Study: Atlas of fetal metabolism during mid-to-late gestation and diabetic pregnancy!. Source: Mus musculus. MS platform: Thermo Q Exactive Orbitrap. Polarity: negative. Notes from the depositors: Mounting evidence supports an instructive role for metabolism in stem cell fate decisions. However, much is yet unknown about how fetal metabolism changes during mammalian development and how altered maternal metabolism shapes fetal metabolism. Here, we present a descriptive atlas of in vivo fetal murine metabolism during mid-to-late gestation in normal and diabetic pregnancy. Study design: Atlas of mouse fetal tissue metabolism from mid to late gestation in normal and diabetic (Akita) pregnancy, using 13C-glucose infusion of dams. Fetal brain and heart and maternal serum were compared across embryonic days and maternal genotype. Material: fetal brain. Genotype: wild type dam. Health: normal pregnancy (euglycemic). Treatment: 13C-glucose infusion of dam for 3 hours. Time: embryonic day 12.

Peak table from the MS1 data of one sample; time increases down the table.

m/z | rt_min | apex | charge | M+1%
496.7512 | 19.85 | 1.3e4 | - | -
492.7390 | 19.85 | 1.1e4 | - | -
348.8365 | 19.85 | 1.1e4 | - | -
298.8744 | 19.90 | 3.9e4 | - | -
266.8907 | 19.90 | 1.7e4 | - | -
426.8047 | 19.90 | 1.4e4 | - | -
466.7578 | 19.90 | 1.2e4 | - | -
324.8537 | 19.90 | 1.1e4 | - | -
280.8733 | 19.90 | 1.0e4 | - | -
103.9970 | 19.90 | 1.0e4 | - | -
303.9641 | 19.90 | 9.9e3 | - | -
387.9459 | 19.90 | 9.6e3 | - | -
420.8116 | 19.90 | 9.4e3 | - | -
278.8754 | 19.96 | 4.6e4 | - | -
360.8222 | 19.96 | 3.0e4 | - | -
448.7864 | 19.96 | 2.5e4 | - | -
256.8613 | 19.96 | 1.6e4 | - | -
482.7588 | 19.96 | 1.3e4 | - | -
183.0275 | 19.96 | 1.3e4 | - | -
332.8630 | 19.96 | 1.2e4 | - | -
166.0594 | 19.96 | 9.8e3 | - | -
362.8183 | 19.96 | 9.7e3 | - | -
326.8490 | 20.02 | 7.3e4 | - | -
216.9290 | 20.02 | 5.2e4 | - | -
210.9241 | 20.02 | 5.0e4 | - | -
222.9087 | 20.02 | 3.4e4 | - | -
366.8411 | 20.02 | 2.6e4 | - | -
320.8313 | 20.02 | 2.0e4 | - | -
364.8457 | 20.02 | 1.6e4 | - | -
426.7921 | 20.02 | 1.5e4 | - | -
328.8469 | 20.02 | 1.4e4 | - | -
343.9563 | 20.02 | 1.3e4 | - | -
386.8233 | 20.02 | 1.2e4 | - | -
458.7962 | 20.02 | 1.0e4 | - | -
296.8540 | 20.02 | 1.0e4 | - | -
282.9009 | 20.08 | 3.0e4 | - | -
344.8482 | 20.08 | 2.8e4 | - | -
206.9091 | 20.08 | 1.7e4 | - | -
192.9137 | 20.08 | 1.6e4 | - | -
174.9161 | 20.08 | 1.5e4 | - | -
432.8123 | 20.08 | 1.5e4 | - | -
292.8729 | 20.08 | 1.3e4 | - | -
349.9902 | 20.08 | 1.2e4 | - | -
178.9320 | 20.08 | 1.2e4 | - | -
388.8505 | 20.08 | 1.1e4 | - | -
338.8425 | 20.08 | 1.0e4 | - | -
187.9322 | 20.08 | 1.0e4 | - | -
409.9278 | 20.08 | 1.0e4 | - | -
466.7842 | 20.08 | 9.6e3 | - | -
244.9038 | 20.14 | 1.1e5 | - | -
182.9866 | 20.14 | 6.4e4 | - | -
270.8911 | 20.14 | 4.6e4 | - | -
250.9168 | 20.14 | 2.4e4 | - | -
370.8497 | 20.14 | 2.1e4 | - | -
350.8672 | 20.14 | 1.7e4 | - | -
182.8965 | 20.14 | 1.5e4 | - | -
330.8572 | 20.14 | 1.5e4 | - | -
240.8879 | 20.14 | 1.5e4 | - | -
304.8581 | 20.14 | 1.5e4 | - | -
196.9300 | 20.14 | 1.3e4 | - | -
306.0007 | 20.14 | 1.3e4 | - | -
442.8257 | 20.14 | 9.7e3 | - | -
310.8752 | 20.20 | 4.5e4 | - | -
238.8870 | 20.20 | 4.4e4 | - | -
327.9825 | 20.20 | 1.8e4 | - | -
287.9905 | 20.20 | 1.5e4 | - | -
240.9198 | 20.20 | 1.4e4 | - | -
310.8828 | 20.20 | 1.1e4 | - | -
410.8190 | 20.20 | 1.1e4 | - | -
182.9376 | 20.25 | 4.4e4 | - | -
393.9537 | 20.25 | 1.2e4 | - | -
352.8385 | 20.25 | 9.4e3 | - | -
288.8931 | 20.31 | 2.3e4 | - | -
392.8301 | 20.31 | 1.8e4 | - | -
178.9012 | 20.31 | 1.2e4 | - | -
264.8994 | 20.31 | 1.0e4 | - | -
322.8688 | 20.31 | 9.7e3 | - | -
120.9703 | 20.37 | 1.6e5 | - | -
123.9444 | 20.37 | 3.0e4 | - | -
416.8378 | 20.37 | 1.2e4 | - | -
171.9581 | 20.43 | 1.4e4 | - | -
140.9760 | 20.55 | 8.4e4 | - | -
224.9135 | 20.55 | 1.6e4 | - | -
94.9813 | 20.55 | 1.3e4 | - | -
316.8901 | 20.67 | 1.8e4 | - | -
254.9290 | 20.72 | 2.1e4 | - | -
184.9504 | 20.78 | 1.7e4 | - | -
91.0291 | 20.78 | 9.5e3 | - | -
182.9546 | 20.84 | 5.5e4 | - | -
182.9390 | 20.84 | 2.2e4 | - | -
156.9497 | 20.84 | 1.4e4 | - | -
200.9553 | 20.89 | 6.3e4 | - | -
118.9495 | 20.89 | 1.6e4 | - | -
256.9140 | 20.89 | 1.2e4 | - | -
136.9600 | 20.96 | 1.0e4 | - | -
234.9428 | 21.02 | 3.6e4 | - | -
266.9273 | 21.02 | 2.5e4 | - | -
182.9782 | 21.02 | 2.3e4 | - | -
410.8319 | 21.02 | 1.0e4 | - | -
133.0162 | 21.02 | 1.0e4 | - | -
294.9092 | 21.07 | 4.0e4 | - | -
182.9448 | 21.07 | 2.4e4 | - | -
158.9418 | 21.07 | 2.2e4 | - | -
372.8735 | 21.13 | 1.7e4 | - | -
183.0288 | 21.13 | 1.7e4 | - | -
260.9217 | 21.13 | 1.1e4 | - | -
160.9627 | 21.19 | 1.9e4 | - | -
184.9884 | 21.19 | 1.7e4 | - | -
300.9143 | 21.19 | 1.5e4 | - | -
78.9572 | 21.25 | 1.8e4 | - | -
352.8914 | 21.25 | 1.2e4 | - | -
276.9242 | 21.30 | 1.5e4 | - | -
208.9516 | 21.30 | 1.0e4 | - | -
182.9374 | 21.36 | 4.3e4 | - | -
176.9399 | 21.36 | 2.9e4 | - | -
276.8993 | 21.36 | 1.8e4 | - | -
138.9808 | 21.36 | 1.3e4 | - | -
342.8697 | 21.36 | 1.1e4 | - | -
245.9755 | 21.36 | 9.8e3 | - | -
354.0394 | 21.42 | 1.0e4 | - | -
300.9023 | 21.48 | 1.3e4 | - | -
154.9576 | 21.54 | 5.7e4 | - | -
194.9624 | 21.54 | 2.0e4 | - | -
251.9452 | 21.59 | 2.2e4 | - | -
83.9923 | 21.59 | 9.5e3 | - | -
194.9503 | 21.65 | 1.2e5 | - | -
182.9542 | 21.71 | 5.3e4 | - | -
184.9509 | 21.71 | 1.8e4 | - | -
184.9522 | 21.71 | 1.6e4 | - | -
166.0596 | 21.71 | 1.3e4 | - | -
192.9738 | 21.77 | 2.3e4 | - | -
272.9146 | 21.83 | 1.2e4 | - | -
192.9175 | 21.83 | 1.1e4 | - | -
165.9412 | 21.83 | 9.7e3 | - | -
182.9895 | 21.89 | 6.1e4 | - | -
182.9372 | 21.89 | 4.6e4 | - | -
173.9680 | 21.89 | 1.2e4 | - | -
96.9582 | 21.94 | 1.4e4 | - | -
174.9723 | 21.94 | 1.2e4 | - | -
328.8853 | 21.94 | 1.2e4 | - | -
232.9351 | 21.94 | 1.1e4 | - | -
252.9416 | 22.00 | 2.6e4 | - | -
312.9076 | 22.00 | 2.0e4 | - | -
292.9142 | 22.00 | 1.9e4 | - | -
296.8800 | 22.00 | 1.8e4 | - | -
258.9460 | 22.00 | 1.5e4 | - | -
182.9489 | 22.00 | 1.3e4 | - | -
394.8558 | 22.00 | 1.0e4 | - | -
254.9171 | 22.06 | 1.3e5 | - | -
184.9332 | 22.06 | 2.1e4 | - | -
123.9444 | 22.06 | 1.3e4 | - | -
152.9814 | 22.12 | 3.9e4 | - | -
178.9734 | 22.12 | 2.5e4 | - | -
152.9691 | 22.12 | 9.7e3 | - | -
234.9552 | 22.17 | 9.8e3 | - | -
232.9475 | 22.23 | 2.0e4 | - | -
288.0682 | 22.23 | 1.8e4 | - | -
250.9457 | 22.29 | 2.1e5 | - | -
176.9338 | 22.29 | 4.7e4 | - | -
154.9701 | 22.29 | 4.0e4 | - | -
168.9590 | 22.29 | 3.9e4 | - | -
234.9307 | 22.29 | 1.8e4 | - | -
198.9474 | 22.29 | 1.6e4 | - | -
166.0595 | 22.29 | 1.5e4 | - | -
190.9167 | 22.29 | 1.3e4 | - | -
447.9925 | 22.29 | 1.3e4 | - | -
370.8899 | 22.29 | 1.1e4 | - | -
224.9458 | 22.29 | 1.1e4 | - | -
212.9483 | 22.34 | 2.4e4 | - | -
113.0336 | 22.34 | 2.2e4 | - | -
107.0231 | 22.34 | 2.1e4 | - | -
95.0231 | 22.34 | 1.8e4 | - | -
75.9928 | 22.34 | 1.4e4 | - | -
189.9566 | 22.34 | 1.2e4 | - | -
268.9183 | 22.34 | 1.1e4 | - | -
138.0288 | 22.34 | 1.1e4 | - | -
134.9835 | 22.40 | 6.2e4 | - | -
114.9496 | 22.40 | 4.8e4 | - | -
243.9785 | 22.40 | 2.9e4 | - | -
255.9166 | 22.40 | 1.6e4 | - | -
90.9695 | 22.45 | 2.0e5 | - | -
134.9590 | 22.45 | 4.6e4 | - | -
125.0336 | 22.45 | 3.4e4 | - | -
262.9053 | 22.52 | 2.3e4 | - | -
150.9360 | 22.52 | 1.0e4 | - | -
74.9920 | 22.57 | 7.9e4 | - | -
158.9739 | 22.57 | 2.6e4 | - | -
256.8887 | 22.57 | 1.9e4 | - | -
305.9918 | 22.57 | 1.8e4 | - | -
238.9466 | 22.57 | 1.8e4 | - | -
76.9895 | 22.57 | 1.4e4 | - | -
183.0286 | 22.57 | 1.3e4 | - | -
120.9944 | 22.57 | 1.0e4 | - | -
156.9410 | 22.63 | 1.8e5 | - | -
140.9635 | 22.63 | 1.5e5 | 1 | 12
180.9560 | 22.63 | 1.1e5 | 1 | 12
148.9597 | 22.63 | 3.5e4 | - | -
132.9822 | 22.63 | 2.9e4 | - | -
188.9524 | 22.63 | 2.6e4 | - | -
280.9035 | 22.63 | 2.5e4 | - | -
172.9746 | 22.63 | 2.4e4 | - | -
214.9317 | 22.63 | 2.0e4 | - | -
99.0181 | 22.63 | 1.5e4 | - | -
206.9353 | 22.63 | 1.3e4 | - | -
284.0464 | 22.63 | 1.3e4 | - | -
346.8741 | 22.63 | 9.7e3 | - | -
222.9131 | 22.69 | 1.0e5 | - | -
106.0391 | 22.69 | 1.0e5 | - | -
109.0387 | 22.69 | 8.5e4 | - | -
246.9279 | 22.69 | 7.3e4 | - | -
83.0232 | 22.69 | 5.5e4 | - | -
136.0495 | 22.69 | 4.6e4 | - | -
268.0692 | 22.69 | 3.9e4 | - | -
122.0339 | 22.69 | 3.2e4 | - | -
148.0494 | 22.69 | 2.8e4 | - | -
134.0339 | 22.69 | 2.6e4 | - | -
132.0546 | 22.69 | 2.4e4 | - | -
328.8756 | 22.69 | 2.3e4 | - | -
97.0388 | 22.69 | 2.3e4 | - | -
290.0148 | 22.69 | 2.2e4 | - | -
312.8994 | 22.69 | 2.0e4 | - | -
110.0340 | 22.69 | 2.0e4 | - | -
82.0280 | 22.69 | 1.8e4 | - | -
91.0282 | 22.69 | 1.8e4 | - | -
166.0595 | 22.69 | 1.8e4 | - | -
108.0183 | 22.69 | 1.7e4 | - | -
152.0443 | 22.69 | 1.6e4 | - | -
306.8950 | 22.69 | 1.6e4 | - | -
175.0602 | 22.69 | 1.5e4 | - | -
124.0496 | 22.69 | 1.5e4 | - | -
150.0651 | 22.69 | 1.5e4 | - | -
140.0444 | 22.69 | 1.5e4 | - | -
139.0492 | 22.69 | 1.4e4 | - | -
248.9256 | 22.69 | 1.4e4 | - | -
92.0235 | 22.69 | 1.4e4 | - | -
164.0446 | 22.69 | 1.3e4 | - | -
105.0438 | 22.69 | 1.3e4 | - | -
120.0547 | 22.69 | 1.3e4 | - | -
334.0403 | 22.69 | 1.2e4 | - | -
371.9626 | 22.69 | 1.1e4 | - | -
112.9340 | 22.69 | 1.1e4 | - | -
167.0515 | 22.69 | 1.1e4 | - | -
411.9550 | 22.69 | 1.1e4 | - | -
115.0493 | 22.69 | 1.1e4 | - | -
111.0544 | 22.69 | 1.0e4 | - | -
124.0383 | 22.69 | 1.0e4 | - | -
330.0066 | 22.69 | 1.0e4 | - | -
138.0652 | 22.69 | 9.4e3 | - | -
122.9655 | 22.74 | 2.0e5 | - | -
188.9372 | 22.74 | 1.6e5 | - | -
228.9300 | 22.74 | 1.0e5 | - | -
206.9477 | 22.74 | 6.6e4 | - | -
166.9552 | 22.74 | 6.5e4 | - | -
162.9583 | 22.74 | 4.3e4 | - | -
294.9012 | 22.74 | 3.5e4 | - | -
182.9450 | 22.74 | 2.9e4 | - | -
334.8932 | 22.74 | 1.6e4 | - | -
312.0088 | 22.80 | 6.0e4 | - | -
354.8759 | 22.80 | 5.2e4 | - | -
376.8576 | 22.80 | 3.4e4 | - | -
377.9800 | 22.80 | 2.4e4 | - | -
184.9351 | 22.80 | 2.1e4 | - | -
498.8243 | 22.80 | 1.2e4 | - | -
286.0108 | 22.80 | 1.1e4 | - | -
312.9119 | 22.80 | 1.1e4 | - | -
328.9224 | 22.85 | 1.7e5 | 1 | 14
314.8836 | 22.85 | 8.1e4 | - | -
339.1971 | 22.85 | 7.2e4 | 1 | 19
332.8937 | 22.85 | 3.6e4 | - | -
134.9710 | 22.85 | 3.3e4 | - | -
414.8421 | 22.85 | 3.0e4 | - | -
117.9266 | 22.85 | 2.8e4 | - | -
264.1585 | 22.85 | 2.5e4 | - | -
221.1526 | 22.85 | 2.3e4 | - | -
336.8652 | 22.85 | 2.3e4 | - | -
184.9501 | 22.85 | 1.8e4 | - | -
315.8829 | 22.85 | 1.6e4 | - | -
107.0343 | 22.85 | 1.5e4 | - | -
436.8234 | 22.85 | 1.4e4 | - | -
192.9093 | 22.85 | 1.2e4 | - | -
114.9320 | 22.85 | 1.2e4 | - | -
505.9842 | 22.85 | 1.0e4 | - | -
520.8050 | 22.85 | 9.8e3 | - | -
194.9037 | 22.91 | 2.1e5 | - | -
406.8991 | 22.91 | 1.3e5 | 1 | 16
490.8701 | 22.91 | 1.0e5 | - | -
297.1506 | 22.91 | 1.0e5 | 1 | 20
492.8674 | 22.91 | 8.9e4 | - | -
235.1193 | 22.91 | 6.4e4 | 1 | 15
488.8731 | 22.91 | 5.5e4 | - | -
174.9525 | 22.91 | 4.8e4 | - | -
494.8643 | 22.91 | 4.2e4 | - | -
265.1459 | 22.91 | 3.8e4 | - | -
392.8603 | 22.91 | 3.5e4 | - | -
292.1897 | 22.91 | 3.2e4 | - | -
318.9019 | 22.91 | 3.1e4 | - | -
316.9046 | 22.91 | 2.4e4 | - | -
361.2570 | 22.91 | 2.4e4 | - | -
430.8681 | 22.91 | 1.8e4 | - | -
276.1947 | 22.91 | 1.7e4 | - | -
166.0750 | 22.91 | 1.7e4 | - | -
308.0551 | 22.91 | 1.6e4 | - | -
485.1299 | 22.91 | 1.4e4 | - | -
499.1452 | 22.91 | 1.4e4 | - | -
148.9503 | 22.91 | 1.4e4 | - | -
233.9222 | 22.91 | 1.3e4 | - | -
156.9530 | 22.91 | 1.2e4 | - | -
388.8888 | 22.91 | 1.2e4 | - | -
547.9506 | 22.91 | 1.1e4 | - | -
155.9448 | 22.91 | 1.1e4 | - | -
288.2522 | 22.91 | 1.0e4 | - | -
354.9015 | 22.91 | 9.6e3 | - | -
154.9451 | 22.96 | 9.6e4 | - | -
232.9226 | 22.96 | 7.8e4 | - | -
173.9554 | 22.96 | 7.5e4 | 1 | 11
189.1295 | 22.96 | 6.6e4 | - | -
182.9864 | 22.96 | 6.2e4 | - | -
226.1790 | 22.96 | 4.1e4 | - | -
272.0166 | 22.96 | 3.6e4 | - | -
195.9037 | 22.96 | 3.3e4 | - | -
247.1795 | 22.96 | 3.0e4 | - | -
272.8812 | 22.96 | 2.9e4 | - | -
194.9380 | 22.96 | 2.4e4 | - | -
207.0099 | 22.96 | 2.3e4 | - | -
236.1635 | 22.96 | 1.8e4 | - | -
428.8699 | 22.96 | 1.6e4 | - | -
234.1479 | 22.96 | 1.4e4 | - | -
176.8413 | 22.96 | 1.4e4 | - | -
143.9135 | 22.96 | 1.3e4 | - | -
525.9688 | 22.96 | 1.3e4 | - | -
253.1425 | 22.96 | 1.3e4 | - | -
195.1006 | 22.96 | 1.1e4 | - | -
110.9980 | 22.96 | 1.1e4 | - | -
129.0366 | 22.96 | 1.1e4 | - | -
235.1794 | 23.02 | 9.3e4 | 1 | 16
208.9325 | 23.02 | 2.8e4 | - | -
160.0745 | 23.02 | 2.3e4 | - | -
133.0637 | 23.02 | 2.1e4 | - | -
336.3247 | 23.02 | 1.5e4 | - | -
248.1635 | 23.02 | 1.4e4 | - | -
278.1851 | 23.02 | 1.4e4 | - | -
210.9294 | 23.02 | 1.3e4 | - | -
310.8996 | 23.02 | 9.6e3 | - | -
205.1575 | 23.07 | 4.6e4 | - | -
235.9514 | 23.07 | 4.6e4 | - | -
248.9712 | 23.07 | 4.2e4 | - | -
233.1890 | 23.07 | 3.0e4 | - | -
123.9000 | 23.07 | 2.9e4 | - | -
343.0606 | 23.07 | 2.9e4 | - | -
105.9339 | 23.07 | 2.4e4 | - | -
158.9094 | 23.07 | 2.1e4 | - | -
167.1168 | 23.07 | 2.1e4 | - | -
160.9093 | 23.07 | 1.8e4 | - | -
166.0447 | 23.07 | 1.5e4 | - | -
329.2856 | 23.07 | 1.3e4 | - | -
420.8505 | 23.07 | 1.2e4 | - | -
484.8753 | 23.07 | 1.0e4 | - | -
313.9286 | 23.07 | 9.6e3 | - | -
182.9368 | 23.13 | 6.8e4 | - | -
191.0175 | 23.13 | 6.0e4 | - | -
163.1105 | 23.13 | 2.6e4 | - | -
183.0792 | 23.13 | 1.5e4 | - | -
94.9685 | 23.18 | 2.4e4 | - | -
120.0434 | 23.18 | 2.1e4 | - | -
182.9952 | 23.18 | 1.9e4 | - | -
96.9829 | 23.18 | 1.8e4 | - | -
224.9283 | 23.18 | 1.7e4 | - | -
411.0865 | 23.24 | 3.9e4 | - | -
184.9309 | 23.24 | 2.8e4 | - | -
306.0742 | 23.24 | 1.2e4 | - | -
398.8694 | 23.24 | 1.1e4 | - | -
306.0007 | 23.24 | 1.0e4 | - | -
290.9001 | 23.24 | 1.0e4 | - | -
432.8950 | 23.24 | 9.6e3 | - | -
94.9753 | 23.30 | 1.2e4 | - | -
116.9324 | 23.36 | 2.5e4 | - | -
209.0280 | 23.36 | 1.2e4 | - | -
192.0207 | 23.42 | 1.2e4 | - | -
184.9359 | 23.48 | 6.6e4 | - | -
184.9865 | 23.48 | 2.6e4 | - | -
166.0754 | 23.48 | 2.0e4 | - | -
126.9029 | 23.54 | 1.3e4 | - | -
99.0064 | 23.54 | 1.1e4 | - | -
114.9342 | 23.60 | 4.5e4 | - | -
182.8958 | 23.60 | 2.7e4 | - | -
184.9504 | 23.60 | 2.4e4 | - | -
200.9096 | 23.60 | 1.7e4 | - | -
186.9313 | 23.66 | 2.7e4 | - | -
124.0053 | 23.66 | 1.7e4 | - | -
182.9338 | 23.72 | 8.3e4 | - | -
396.0224 | 23.72 | 4.2e4 | - | -
183.0270 | 23.72 | 3.3e4 | - | -
374.0408 | 23.72 | 1.6e4 | - | -
94.9755 | 23.72 | 1.3e4 | - | -
184.9318 | 23.78 | 2.7e4 | - | -
184.9674 | 23.78 | 1.6e4 | - | -
335.8994 | 23.78 | 1.3e4 | - | -
94.9818 | 23.78 | 1.2e4 | - | -
257.2374 | 23.78 | 9.6e3 | - | -
139.9359 | 23.84 | 5.2e4 | - | -
